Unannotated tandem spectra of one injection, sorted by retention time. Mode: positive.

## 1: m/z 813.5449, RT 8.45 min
811.5358, 100.0%
813.5416, 80.5%
811.6669, 3.5%

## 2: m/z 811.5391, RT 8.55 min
811.5349, 100.0%
811.6657, 3.3%
811.7229, 2.9%

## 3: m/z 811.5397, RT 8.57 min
811.5354, 100.0%

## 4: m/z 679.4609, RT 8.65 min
679.4576, 100.0%

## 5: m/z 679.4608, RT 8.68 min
679.4572, 100.0%

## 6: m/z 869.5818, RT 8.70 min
869.5772, 100.0%
869.7210, 4.3%
869.7863, 3.7%

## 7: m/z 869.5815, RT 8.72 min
869.5773, 100.0%
869.7211, 4.2%
869.7860, 3.6%

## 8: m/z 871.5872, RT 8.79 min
869.5773, 100.0%
871.5831, 86.1%
869.7211, 4.6%
869.7858, 3.8%

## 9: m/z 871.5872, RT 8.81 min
871.5823, 100.0%
869.5765, 99.9%

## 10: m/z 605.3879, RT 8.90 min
605.3843, 100.0%

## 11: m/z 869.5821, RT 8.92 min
869.5770, 100.0%
869.7853, 3.1%
869.7203, 3.0%
868.5656, 2.2%

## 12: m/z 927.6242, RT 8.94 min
927.6194, 100.0%
927.8510, 3.2%
927.7767, 3.0%

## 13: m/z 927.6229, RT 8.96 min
927.6197, 100.0%
927.7771, 4.6%
927.8524, 3.8%

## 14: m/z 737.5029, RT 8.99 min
737.4998, 100.0%

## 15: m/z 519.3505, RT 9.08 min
519.3479, 100.0%
184.0726, 2.6%
104.1064, 0.9%

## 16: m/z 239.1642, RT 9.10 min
239.1631, 100.0%
89.0592, 0.8%

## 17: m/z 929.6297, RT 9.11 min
929.6244, 100.0%
927.6185, 81.3%

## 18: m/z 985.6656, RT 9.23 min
985.6598, 100.0%
385.2799, 0.6%

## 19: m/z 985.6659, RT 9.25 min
985.6603, 100.0%
985.9137, 3.3%
985.8317, 3.3%

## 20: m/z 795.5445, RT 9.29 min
795.5411, 100.0%

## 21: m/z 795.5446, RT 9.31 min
795.5408, 100.0%

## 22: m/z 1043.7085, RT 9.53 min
1043.7009, 100.0%
1043.8875, 4.5%
1043.9767, 3.5%

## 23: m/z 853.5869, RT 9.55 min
853.5826, 100.0%
853.7872, 3.7%
853.7214, 3.4%

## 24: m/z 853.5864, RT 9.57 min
853.5820, 100.0%
853.7864, 2.8%

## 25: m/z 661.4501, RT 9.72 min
661.4476, 100.0%
619.3995, 0.6%

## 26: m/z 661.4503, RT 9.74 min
661.4469, 100.0%
619.3997, 0.5%

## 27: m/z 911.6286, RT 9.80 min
911.6248, 100.0%
911.8500, 3.0%

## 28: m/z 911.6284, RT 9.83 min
911.6237, 100.0%
911.7775, 4.0%
911.8489, 3.6%

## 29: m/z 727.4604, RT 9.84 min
727.4572, 100.0%
727.6183, 3.5%
727.5669, 3.2%

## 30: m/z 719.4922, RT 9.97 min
719.4888, 100.0%
719.6466, 2.7%

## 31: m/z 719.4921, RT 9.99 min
719.4885, 100.0%
719.6461, 2.7%

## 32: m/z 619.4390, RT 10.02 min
619.4374, 100.0%

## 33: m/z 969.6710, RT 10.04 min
969.6654, 100.0%
969.8308, 5.2%
969.9130, 4.1%

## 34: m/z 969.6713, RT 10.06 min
969.6656, 100.0%
969.8325, 4.4%
969.9134, 4.0%

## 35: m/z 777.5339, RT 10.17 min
777.5303, 100.0%
735.4849, 0.6%

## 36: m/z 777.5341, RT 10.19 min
777.5308, 100.0%
777.6531, 3.9%
777.7074, 3.4%

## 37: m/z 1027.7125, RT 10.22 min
1027.7064, 100.0%
1027.8907, 5.0%
1027.9746, 4.1%

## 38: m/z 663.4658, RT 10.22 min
663.4572, 100.0%
543.3837, 1.6%
311.2932, 1.0%
544.3876, 0.7%

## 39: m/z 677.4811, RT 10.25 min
677.4781, 100.0%

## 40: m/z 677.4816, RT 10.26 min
677.4778, 100.0%
677.6204, 3.3%

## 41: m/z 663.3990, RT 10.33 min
311.2928, 100.0%
309.2776, 77.0%
543.3839, 50.9%
583.4310, 24.6%
192.9348, 18.3%

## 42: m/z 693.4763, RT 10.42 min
693.4727, 100.0%

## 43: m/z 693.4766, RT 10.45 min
693.4677, 100.0%
483.8106, 55.6%
310.7378, 41.5%
297.1195, 40.9%
227.7368, 38.7%
472.8370, 37.8%
435.4424, 37.4%
260.2411, 37.2%
259.1458, 36.7%
497.9572, 34.5%
460.4155, 33.8%

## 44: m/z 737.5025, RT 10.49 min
737.5006, 100.0%
735.5200, 52.0%

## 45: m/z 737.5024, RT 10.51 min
737.4995, 100.0%
735.5193, 0.9%

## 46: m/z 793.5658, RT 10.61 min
793.5618, 100.0%

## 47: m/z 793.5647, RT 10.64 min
793.5615, 100.0%
793.7446, 3.2%
793.6866, 2.9%

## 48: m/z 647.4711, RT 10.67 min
647.4684, 100.0%

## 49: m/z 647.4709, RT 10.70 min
647.4695, 100.0%

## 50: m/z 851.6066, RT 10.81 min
851.6028, 100.0%
851.8071, 2.9%

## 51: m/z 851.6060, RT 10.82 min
851.6025, 100.0%
851.7396, 4.6%
851.8066, 3.3%

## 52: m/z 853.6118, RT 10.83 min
851.6033, 100.0%
853.6093, 85.8%
851.8073, 3.8%
851.7421, 3.7%

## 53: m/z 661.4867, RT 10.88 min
661.4832, 100.0%

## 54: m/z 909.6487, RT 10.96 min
909.6449, 100.0%
909.7969, 4.6%
909.8700, 3.6%

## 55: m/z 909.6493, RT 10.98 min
909.6442, 100.0%
909.7950, 5.3%
909.8693, 4.1%

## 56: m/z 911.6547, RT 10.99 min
909.6451, 100.0%
911.6509, 65.8%
909.8707, 3.5%
909.7977, 3.3%

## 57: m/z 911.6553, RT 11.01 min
911.6505, 100.0%
909.6443, 42.0%

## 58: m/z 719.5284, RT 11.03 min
719.5254, 100.0%

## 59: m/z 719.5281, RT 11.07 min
719.5256, 100.0%

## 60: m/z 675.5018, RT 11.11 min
675.4984, 100.0%

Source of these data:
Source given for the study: environmental samples
Acquired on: LTQ Orbitrap Elite
Study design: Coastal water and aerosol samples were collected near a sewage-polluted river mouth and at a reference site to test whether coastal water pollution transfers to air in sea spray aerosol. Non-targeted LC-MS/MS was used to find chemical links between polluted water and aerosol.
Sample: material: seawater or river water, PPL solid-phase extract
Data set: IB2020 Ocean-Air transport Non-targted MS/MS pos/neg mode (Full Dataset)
